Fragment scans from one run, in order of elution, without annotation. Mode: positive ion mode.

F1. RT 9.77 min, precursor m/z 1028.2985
(59.0634,2.3) (223.0638,1.4) (224.0640,0.7) (266.9952,0.7) (281.0501,2.8) (282.0542,0.6) (297.0800,1.7) (341.0172,2.1) (342.0190,0.9) (355.0695,10.4) (356.0691,2.6) (357.0694,1.3) (371.1003,12.1) (372.0997,3.1) (373.0974,2.3) (429.0870,4.6) (430.0865,1.5) (445.1173,6.6) (446.1200,2.0) (447.0950,0.6) (503.1021,1.0) (519.1444,0.6) (520.1287,0.6) (1028.2883,100.0)

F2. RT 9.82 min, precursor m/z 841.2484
(207.0322,4.1) (221.0840,2.5) (223.0627,14.4) (225.0426,1.9) (259.0653,2.1) (266.9977,11.0) (281.0510,30.4) (285.0089,3.4) (297.0814,12.5) (299.0621,5.0) (341.0179,23.2) (355.0692,75.0) (359.0281,4.6) (371.1010,69.6) (411.0428,2.1) (415.0387,3.2) (429.0879,35.2) (445.1196,30.5) (452.9748,2.6) (453.0919,4.1) (503.1057,8.9) (519.1395,3.9) (577.1219,1.6) (628.9921,16.8) (823.0245,5.2) (841.2461,100.0)

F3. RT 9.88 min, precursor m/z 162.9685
(62.9301,100.0) (77.0418,14.6) (103.9574,69.2) (105.0349,17.0) (121.9605,9.2)

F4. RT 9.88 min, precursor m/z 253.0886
(59.0631,36.8) (88.9367,3.4) (114.9532,2.6) (116.9681,67.8) (134.9796,5.6) (152.9884,2.8) (193.0039,2.3) (195.0361,100.0) (253.0907,13.1)

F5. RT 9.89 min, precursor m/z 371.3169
(59.0623,23.0) (116.9680,45.9) (129.0574,8.8) (130.9660,3.6) (134.9790,3.9) (147.0573,5.8) (152.9862,8.1) (158.9703,3.0) (192.8921,6.9) (195.0348,100.0) (204.9754,4.3) (206.9784,10.5) (222.9692,7.4) (232.9847,7.9) (241.1803,3.7) (266.9920,5.8) (268.2667,5.8) (268.9476,9.3) (285.0036,3.0) (288.9538,4.0) (293.0032,8.1) (310.9491,10.5) (311.0016,24.4) (329.0104,44.7) (353.0388,11.5) (353.9264,3.4) (355.0580,3.0) (371.3151,16.0)

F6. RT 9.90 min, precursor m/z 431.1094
(116.9684,19.7) (134.9786,4.1) (152.9864,2.1) (195.0359,69.4) (237.0833,100.0) (370.9604,2.3) (431.1138,12.8)

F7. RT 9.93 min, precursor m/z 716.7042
(59.0629,12.4) (346.9502,1.0) (356.9774,2.8) (369.0194,0.7) (374.9886,1.1) (385.0053,2.3) (397.2216,2.1) (454.9807,0.8) (456.3349,1.1) (545.2999,0.6) (555.8620,0.9) (609.2469,3.6) (609.2669,1.0) (627.2546,0.6) (627.2828,4.0) (627.3040,1.0) (630.9758,0.6) (639.3076,0.6) (657.3492,0.7) (681.5859,1.0) (682.3065,0.7) (699.3942,2.0) (699.5250,1.6) (699.6075,3.0) (716.7010,100.0)

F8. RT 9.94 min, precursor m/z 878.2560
(73.0484,1.7) (207.0315,3.1) (221.0823,2.0) (223.0634,9.4) (225.0452,1.7) (266.9974,7.2) (268.9781,1.6) (281.0511,23.1) (285.0150,1.9) (295.1052,1.6) (297.0818,10.2) (299.0616,4.3) (341.0171,18.4) (355.0705,67.5) (359.0305,4.4) (371.1008,63.2) (415.0361,2.5) (429.0880,26.7) (445.1196,29.5) (503.1048,8.9) (519.1384,3.8) (577.1207,1.6) (878.2560,100.0)

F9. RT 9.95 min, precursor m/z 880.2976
(223.0637,17.2) (266.9990,17.8) (268.9972,7.0) (281.0496,36.2) (282.0527,16.8) (283.0485,13.3) (297.0838,14.8) (298.0809,6.7) (299.0662,10.7) (341.0183,36.3) (342.0179,12.3) (343.0165,15.3) (355.0699,100.0) (356.0712,49.2) (357.0684,40.3) (358.0674,8.6) (359.0315,6.6) (371.1011,77.5) (372.1050,40.9) (373.0992,37.6) (374.1021,8.4) (429.0894,32.5) (430.0897,24.2) (431.0889,20.8) (432.0913,7.0) (445.1211,31.7) (446.1230,20.3) (447.1172,15.2)

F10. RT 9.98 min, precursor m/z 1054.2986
(147.0652,1.5) (149.0441,0.9) (207.0320,2.3) (221.0842,11.0) (225.0424,1.3) (239.0950,1.5) (266.9990,1.7) (281.0514,15.7) (295.1035,6.5) (299.0617,4.5) (326.9664,1.0) (341.0181,7.3) (355.0696,32.6) (359.0266,1.8) (369.1220,4.5) (400.9839,1.5) (415.0364,6.8) (429.0882,25.6) (489.0547,1.9) (503.1071,24.5) (563.0743,0.7) (577.1263,9.1) (725.1593,0.7) (799.1794,1.8) (1021.2353,1.7) (1037.2712,12.3) (1050.9039,3.7) (1054.2933,100.0)

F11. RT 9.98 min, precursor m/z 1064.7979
(221.0872,11.3) (239.0989,6.9) (281.0512,27.0) (295.1016,8.6) (299.0644,9.3) (341.0228,22.5) (355.0688,59.7) (356.0652,8.2) (359.0272,5.5) (369.1365,6.7) (371.0985,24.4) (371.1196,4.5) (400.9834,8.3) (415.0358,24.6) (429.0894,41.5) (430.0816,4.3) (445.1165,19.2) (446.1267,7.0) (503.1055,21.6) (521.1238,3.8) (577.1157,7.0) (987.6296,3.9) (1024.8599,5.3) (1047.2505,5.4) (1054.2477,4.1) (1054.3030,31.1) (1054.3607,8.1) (1064.8002,100.0)

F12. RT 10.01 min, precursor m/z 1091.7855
(217.0166,18.1) (281.0547,10.3) (282.0540,20.6) (772.2758,34.2) (897.6838,61.4) (903.1046,27.7) (984.5376,9.6) (996.5147,58.2) (1014.5435,48.9) (1026.5675,49.3) (1029.5677,9.9) (1031.5543,19.7) (1031.7448,49.3) (1031.8151,29.6) (1041.6440,29.8) (1056.6194,30.0) (1059.2474,100.0)

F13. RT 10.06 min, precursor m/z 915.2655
(207.0324,3.2) (221.0849,3.2) (223.0642,9.3) (266.9995,9.5) (281.0511,26.3) (285.0099,2.8) (295.1044,1.7) (297.0826,10.7) (299.0619,4.8) (341.0184,22.2) (355.0706,80.2) (356.0706,2.4) (359.0289,4.0) (371.1017,74.4) (372.1025,2.2) (415.0361,3.5) (429.0881,42.1) (445.1204,38.0) (503.1077,11.2) (519.1375,5.1) (577.1269,2.1) (915.2658,100.0)

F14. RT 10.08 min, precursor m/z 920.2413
(223.0645,3.4) (266.9995,3.8) (281.0526,6.1) (282.0528,3.6) (283.0510,4.3) (299.0699,3.1) (341.0185,3.6) (343.0158,4.9) (355.0687,14.0) (356.0713,10.6) (357.0702,13.0) (358.0692,7.1) (359.0612,3.3) (371.1021,13.2) (372.1020,8.8) (373.0997,11.2) (374.1003,8.5) (375.0975,3.4) (429.0895,4.8) (430.0881,4.7) (431.0810,6.5) (432.0876,3.7) (433.0829,3.5) (445.1247,5.0) (446.1222,6.0) (447.1212,8.3) (448.1229,4.1) (920.2490,100.0)

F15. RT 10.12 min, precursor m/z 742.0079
(576.8428,1.1) (577.8516,24.6) (659.9299,10.9) (706.6808,1.0) (742.0072,100.0)

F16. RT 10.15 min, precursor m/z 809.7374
(59.0625,6.8) (253.0203,3.8) (505.2997,1.3) (506.2977,3.1) (524.3234,3.4) (536.4728,4.5) (537.4615,2.2) (537.4978,2.1) (538.4786,1.8) (538.4950,1.3) (550.4882,5.1) (564.5082,1.5) (684.2948,1.3) (721.4742,1.9) (722.4814,7.0) (749.4564,3.9) (749.8008,1.4) (758.5781,10.9) (774.4235,1.4) (774.6185,15.1) (776.5865,8.0) (776.6091,2.6) (776.6441,2.5) (789.7509,2.5) (792.4879,1.4) (792.5989,4.7) (792.6330,12.2) (809.7318,100.0)

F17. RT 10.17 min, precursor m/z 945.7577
(195.0327,5.0) (207.0278,3.9) (221.0858,4.7) (223.0629,6.0) (267.0019,6.2) (281.0485,12.0) (282.0492,4.4) (297.0831,5.1) (341.0163,8.9) (355.0691,40.5) (356.0756,8.5) (371.1018,37.4) (372.0974,13.0) (429.0870,14.6) (430.0922,9.6) (445.1169,17.3) (446.1263,10.2) (503.1018,4.2) (503.1187,9.4) (504.1042,4.9) (520.1295,4.3) (577.1270,6.8) (863.7103,4.9) (867.5532,6.8) (885.4791,9.1) (885.5599,7.5) (885.8350,4.1) (945.7637,100.0)

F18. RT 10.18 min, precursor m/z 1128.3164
(147.0660,1.0) (149.0449,0.6) (207.0321,1.8) (221.0847,8.6) (225.0432,1.1) (239.0953,1.1) (266.9995,1.2) (281.0515,10.2) (295.1033,5.4) (299.0623,2.7) (326.9675,0.6) (341.0186,6.2) (355.0703,24.4) (359.0283,1.3) (369.1226,4.1) (400.9850,1.1) (415.0369,3.8) (429.0885,27.6) (489.0549,1.5) (503.1069,13.6) (577.1260,5.0) (651.1442,2.9) (873.2003,1.2) (1095.2555,1.8) (1111.2888,12.1) (1124.6838,2.5) (1128.3108,100.0)

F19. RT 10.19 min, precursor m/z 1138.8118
(267.0005,3.3) (281.0491,7.4) (297.0883,6.0) (341.0191,4.3) (343.0133,4.5) (355.0717,46.0) (356.0703,8.8) (358.0612,4.2) (359.0605,5.7) (371.1053,40.4) (372.0982,8.2) (373.0943,5.4) (415.0316,7.0) (429.0877,17.2) (431.0958,3.3) (432.0789,8.4) (433.0804,5.6) (445.1184,29.9) (446.1175,11.6) (447.1116,4.5) (503.1126,8.2) (878.7109,3.6) (1060.7958,4.2) (1078.5874,4.0) (1134.2687,31.9) (1134.3259,9.1) (1137.2305,6.6) (1138.8137,100.0)

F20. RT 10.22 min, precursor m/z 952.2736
(207.0333,1.8) (221.0842,2.4) (223.0639,4.2) (266.9985,5.1) (281.0507,16.2) (297.0825,8.1) (299.0620,4.0) (341.0189,15.5) (355.0710,55.0) (359.0282,3.0) (371.1009,48.3) (372.1071,1.8) (415.0320,1.2) (429.0890,25.7) (430.0827,1.4) (445.1206,24.3) (503.1081,8.9) (519.1400,4.6) (577.1277,1.4) (845.5588,1.3) (947.2122,1.2) (952.2789,100.0)

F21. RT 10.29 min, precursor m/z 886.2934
(580.8271,4.3) (581.8350,55.4) (582.8384,5.2) (612.8878,2.3) (613.8914,27.8) (614.8970,2.5) (886.2943,100.0)

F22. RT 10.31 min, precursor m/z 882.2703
(576.8018,2.3) (577.8139,22.3) (578.8195,20.8) (579.8137,13.8) (580.5417,2.1) (580.8244,10.1) (581.8304,6.7) (582.8410,1.2) (607.5568,2.5) (609.8636,8.1) (609.8951,1.7) (610.8678,9.8) (610.8956,1.3) (611.8743,7.4) (612.8780,10.0) (613.9108,1.7) (882.2737,100.0)

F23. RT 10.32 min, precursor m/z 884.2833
(578.8173,4.4) (579.8202,36.8) (580.8292,23.3) (581.8307,7.9) (582.8359,1.6) (582.8699,1.3) (598.7817,0.8) (610.8672,0.9) (611.8719,10.1) (611.9011,4.2) (612.8839,15.1) (613.8625,0.9) (613.8877,6.4) (614.9586,2.2) (864.1442,1.0) (884.2818,100.0)

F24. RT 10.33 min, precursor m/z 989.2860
(147.0685,1.0) (207.0306,1.7) (221.0823,1.5) (223.0643,3.4) (266.9976,5.1) (281.0500,13.3) (285.0098,1.9) (297.0816,4.6) (299.0639,2.3) (341.0173,11.2) (355.0700,45.9) (356.0722,1.7) (359.0253,1.8) (371.1000,43.8) (372.1018,1.9) (415.0406,2.2) (429.0896,23.2) (445.1207,21.6) (503.1058,6.8) (519.1335,3.2) (577.1176,1.0) (593.1505,1.0) (989.2830,100.0)

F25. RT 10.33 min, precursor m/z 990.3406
(207.0311,3.9) (221.0850,5.2) (223.0649,9.0) (266.9998,11.2) (281.0524,28.3) (282.0518,7.3) (297.0831,11.3) (298.0866,3.6) (299.0654,5.4) (341.0192,26.1) (342.0172,7.7) (355.0706,100.0) (356.0704,26.9) (357.0696,11.1) (359.0303,5.9) (371.1016,91.6) (372.1029,26.0) (373.1033,10.8) (415.0410,4.0) (429.0887,44.3) (430.0897,17.4) (431.0877,8.6) (445.1195,46.0) (446.1210,17.3) (447.1189,8.9) (503.1070,12.3) (504.1116,5.6) (519.1370,5.2)

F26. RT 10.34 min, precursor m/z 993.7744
(223.0676,3.4) (281.0500,4.9) (282.0570,3.4) (283.0513,3.9) (341.0185,3.1) (342.0246,3.2) (343.0156,2.6) (355.0704,12.8) (356.0685,11.5) (357.0706,9.7) (359.0595,5.8) (371.0983,9.4) (371.1141,3.0) (372.1031,6.0) (373.0999,9.5) (374.0992,4.4) (429.0821,5.2) (430.0803,5.9) (432.0798,4.5) (433.0802,2.5) (445.1157,6.3) (446.1125,5.0) (447.1278,3.5) (448.1172,2.9) (450.1096,2.4) (505.1142,2.4) (933.9280,3.1) (993.7709,100.0)

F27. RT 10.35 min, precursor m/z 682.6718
(57.0712,2.0) (97.1022,2.4) (353.3454,14.4) (367.3556,5.6) (381.3777,7.2) (395.3932,12.2) (409.4027,97.3) (423.4220,11.6) (496.2674,5.8) (497.2681,3.8) (552.3160,2.0) (553.3356,3.8) (563.5753,57.9) (577.5841,2.6) (608.3741,4.8) (609.3926,13.3) (619.6381,2.7) (647.6288,2.2) (665.4591,43.9) (665.6417,7.1) (682.6710,100.0)

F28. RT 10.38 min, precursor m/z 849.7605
(59.0616,3.3) (472.0688,2.6) (549.4914,8.2) (550.4919,18.1) (551.4722,2.1) (551.5117,2.6) (552.5074,2.4) (562.4718,1.4) (563.5065,1.4) (575.5087,7.5) (576.5100,16.7) (577.5018,1.4) (577.5230,7.8) (578.5172,8.2) (578.5628,1.1) (590.5258,2.2) (603.5190,1.1) (603.5493,1.1) (604.5250,1.1) (724.3606,2.4) (727.8174,3.6) (745.4448,1.6) (754.4012,2.8) (789.6130,1.7) (789.8605,2.5) (814.4785,1.7) (832.7702,1.3) (849.7654,100.0)

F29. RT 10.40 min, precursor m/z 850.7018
(281.0541,2.5) (295.0670,12.7) (309.0490,2.2) (311.0634,2.7) (533.3324,4.7) (547.3445,20.3) (550.4835,3.4) (551.4960,5.2) (563.3492,5.6) (563.3743,2.0) (565.3591,5.6) (576.5153,3.0) (577.5090,3.5) (579.3744,3.4) (605.5392,2.0) (755.3860,2.3) (785.6264,10.0) (787.5900,3.5) (799.6292,49.6) (803.6280,7.6) (815.6632,100.0) (817.6372,37.6) (833.6652,46.4) (850.6969,72.2)

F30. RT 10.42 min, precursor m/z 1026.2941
(207.0327,1.3) (221.0839,2.1) (223.0629,3.3) (266.9986,4.0) (281.0507,11.3) (285.0097,1.1) (297.0816,4.4) (299.0635,2.2) (341.0184,10.5) (355.0697,43.7) (356.0735,1.7) (359.0290,1.9) (371.1012,42.4) (372.0988,1.6) (415.0346,1.8) (429.0885,24.1) (430.0894,1.5) (445.1190,25.0) (446.1216,1.1) (503.1078,6.7) (519.1397,4.3) (577.1263,1.2) (1026.2933,100.0)

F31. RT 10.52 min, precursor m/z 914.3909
(608.8606,12.3) (609.8666,92.0) (610.8732,100.0) (611.8794,81.8) (612.8856,49.1) (613.8909,21.8) (614.8921,3.2) (911.3912,3.1)

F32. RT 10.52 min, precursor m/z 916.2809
(610.8738,18.7) (611.8790,100.0) (612.8854,93.7) (613.8922,54.4) (614.8970,8.0) (913.3832,3.6)

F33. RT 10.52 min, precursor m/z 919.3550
(611.8853,1.9) (612.8874,9.9) (613.8909,68.8) (614.8944,85.3) (615.9022,13.9) (916.3983,3.0) (919.3508,100.0)

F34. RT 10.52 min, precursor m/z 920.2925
(612.8862,3.0) (613.8913,38.3) (614.8948,94.3) (615.8984,100.0) (616.9005,5.6)

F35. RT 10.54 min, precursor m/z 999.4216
(100.1131,4.9) (102.0928,1.1) (613.8818,2.5) (613.9097,2.4) (787.1306,1.6) (917.2638,32.6) (922.3007,1.8) (923.3051,1.8) (926.2978,6.0) (955.2554,2.0) (999.4222,100.0)

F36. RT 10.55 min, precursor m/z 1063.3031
(221.0874,1.0) (223.0644,4.4) (266.9976,7.3) (281.0495,6.6) (285.0064,1.6) (297.0746,2.8) (297.0956,1.7) (299.0698,2.2) (340.9987,1.2) (341.0216,8.7) (355.0717,36.3) (369.1128,2.5) (371.1011,43.2) (429.0901,28.5) (445.1197,25.9) (503.1026,2.8) (519.1337,4.4) (917.3057,2.0) (918.2740,3.0) (920.2723,3.0) (920.3078,6.9) (921.3054,13.8) (923.2784,15.6) (923.3033,25.8) (1003.2291,4.1) (1003.2699,10.6) (1003.2955,7.7) (1063.3033,100.0)

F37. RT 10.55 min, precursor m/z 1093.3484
(116.9688,2.3) (193.0611,1.0) (195.0357,49.7) (196.0552,1.0) (223.0613,1.9) (281.0507,3.2) (355.0707,4.5) (356.0794,1.7) (371.0874,1.2) (371.1028,4.5) (371.1256,1.6) (429.0843,7.8) (445.1107,5.2) (503.1049,2.0) (577.1096,3.1) (920.3002,2.2) (923.2760,1.7) (923.3052,10.9) (925.3012,1.7) (997.7556,2.6) (997.7949,1.7) (998.8064,2.6) (1008.2853,1.7) (1027.8513,2.0) (1027.8804,2.9) (1049.2841,1.2) (1057.8826,4.4) (1093.3412,100.0)

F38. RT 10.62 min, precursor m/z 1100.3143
(207.0312,0.8) (221.0846,1.8) (223.0618,2.4) (266.9974,3.3) (281.0504,8.8) (285.0100,0.9) (295.0990,1.0) (297.0827,2.8) (299.0600,2.1) (341.0170,9.6) (355.0695,33.9) (356.0703,1.4) (359.0277,1.9) (369.1211,0.8) (371.1007,33.6) (372.1012,1.4) (415.0396,1.8) (429.0874,19.6) (430.0881,1.0) (445.1191,20.7) (446.1190,1.0) (503.1082,6.1) (519.1376,3.4) (577.1243,1.3) (1100.3087,100.0)

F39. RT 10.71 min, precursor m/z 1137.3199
(207.0326,0.9) (221.0836,1.9) (223.0616,2.7) (266.9987,3.9) (268.9771,1.1) (281.0513,9.0) (285.0083,1.1) (295.1018,1.4) (297.0828,3.7) (299.0638,2.1) (341.0174,12.5) (355.0696,38.8) (356.0689,1.8) (359.0294,1.5) (369.1273,1.4) (371.1005,36.5) (372.1029,1.6) (415.0380,1.6) (429.0875,22.9) (430.0896,1.0) (445.1188,21.0) (503.1052,5.7) (519.1371,4.1) (577.1317,1.0) (593.1606,0.9) (955.3634,1.2) (1137.3228,100.0)

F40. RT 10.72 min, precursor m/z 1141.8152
(266.9951,1.5) (281.0511,3.7) (282.0475,2.7) (299.0782,1.6) (341.0199,3.4) (342.0219,2.2) (355.0718,12.8) (356.0724,5.7) (357.0681,9.2) (358.0641,2.6) (359.0605,2.0) (359.0778,1.5) (371.1031,10.6) (372.1049,7.1) (373.1002,9.4) (374.0995,3.7) (375.1006,3.0) (429.0932,5.2) (430.0910,3.0) (431.0893,5.5) (432.0925,3.5) (445.1178,6.4) (446.1203,3.3) (447.1196,5.7) (449.1217,2.1) (505.1054,2.9) (1138.1146,1.7) (1141.8187,100.0)

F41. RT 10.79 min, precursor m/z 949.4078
(611.8572,0.7) (612.8871,18.2) (613.8943,9.5) (643.9320,0.7) (644.9399,29.6) (645.9409,17.7) (646.9518,1.4) (827.2337,0.6) (871.1452,0.7) (929.1460,0.7) (946.3618,3.1) (949.4009,100.0)

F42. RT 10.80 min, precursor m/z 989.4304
(59.0633,16.4) (355.0745,1.9) (907.7693,6.2) (929.0062,3.1) (954.6113,10.6) (989.4327,100.0)

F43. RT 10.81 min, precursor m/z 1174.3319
(149.0472,0.9) (207.0359,1.1) (221.0864,2.5) (223.0597,1.2) (266.9901,0.9) (267.0054,1.7) (268.9735,1.4) (281.0512,10.0) (297.0775,1.3) (299.0584,1.8) (324.9869,1.9) (341.0179,7.7) (355.0703,33.9) (356.0746,1.2) (359.0340,1.8) (371.1018,32.8) (415.0350,1.7) (415.0603,1.2) (429.0892,20.0) (445.1182,19.5) (446.1301,1.2) (503.1119,8.4) (519.1389,3.3) (577.1452,1.7) (1113.8396,0.9) (1114.2965,0.9) (1170.5348,3.2) (1174.3280,100.0)

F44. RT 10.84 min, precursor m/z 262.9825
(82.9982,7.6) (88.9368,3.6) (101.0068,6.4) (101.9498,3.2) (104.9936,46.5) (116.9686,15.2) (116.9772,4.1) (119.0197,4.2) (130.9672,2.9) (143.0199,4.6) (143.0537,7.3) (152.9893,1.6) (161.0628,3.2) (180.9543,1.7) (180.9750,9.5) (195.0360,32.6) (203.0329,1.8) (203.1133,5.5) (204.9417,1.8) (205.0852,5.5) (220.9763,11.4) (246.1012,8.0) (262.9813,100.0)

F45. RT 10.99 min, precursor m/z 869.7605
(579.5339,14.9) (580.5381,59.0) (581.5412,100.0) (582.5446,77.4)

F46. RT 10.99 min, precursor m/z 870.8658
(579.5364,4.2) (580.5399,29.0) (581.5400,84.6) (582.5434,100.0) (583.5452,69.8)

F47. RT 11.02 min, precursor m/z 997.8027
(315.2288,13.6) (389.2624,4.5) (601.5085,2.6) (641.5079,100.0) (871.7346,5.5) (871.7700,15.4) (871.8069,2.6) (871.8578,2.1) (997.8063,63.9)

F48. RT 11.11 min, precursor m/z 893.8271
(59.0623,6.3) (323.0959,2.4) (324.0984,2.1) (575.3753,1.8) (576.3840,4.6) (592.3768,1.2) (594.3954,1.0) (699.4943,1.5) (816.6176,0.9) (816.6496,1.4) (827.6740,1.3) (828.6647,16.5) (830.4891,0.8) (846.6763,10.1) (858.7084,18.4) (876.7195,7.3) (893.8254,100.0)

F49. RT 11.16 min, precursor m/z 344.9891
(104.9922,27.0) (138.9676,3.1) (180.9777,5.5) (181.0148,13.5) (199.0256,9.9) (222.9068,3.0) (225.0032,2.4) (240.9210,2.8) (262.9804,100.0) (284.9572,9.3) (286.9471,8.0) (328.0794,36.5) (344.9840,64.9)

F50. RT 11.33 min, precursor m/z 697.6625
(59.0627,50.5) (503.4420,1.3) (559.4242,1.3) (580.5374,5.8) (581.5343,2.2) (581.5496,1.7) (582.5391,19.8) (593.8939,1.8) (600.4622,1.7) (637.4928,1.9) (637.9644,2.6) (679.6743,1.5) (697.6578,100.0)

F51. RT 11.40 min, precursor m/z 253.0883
(59.0628,35.8) (88.9372,3.1) (114.9523,2.7) (116.9682,68.8) (134.9781,6.4) (152.9898,2.5) (195.0359,100.0) (253.0902,14.0)

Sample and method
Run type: standard
Material: lipid standards
Method: positive ion mode
Study: Metabolomics Workbench ST000667 - GNPS - Diabetic Microvascular Plasma/Tissue Comparison
Tags: Metabolomics Workbench, ST000667, MS analysis
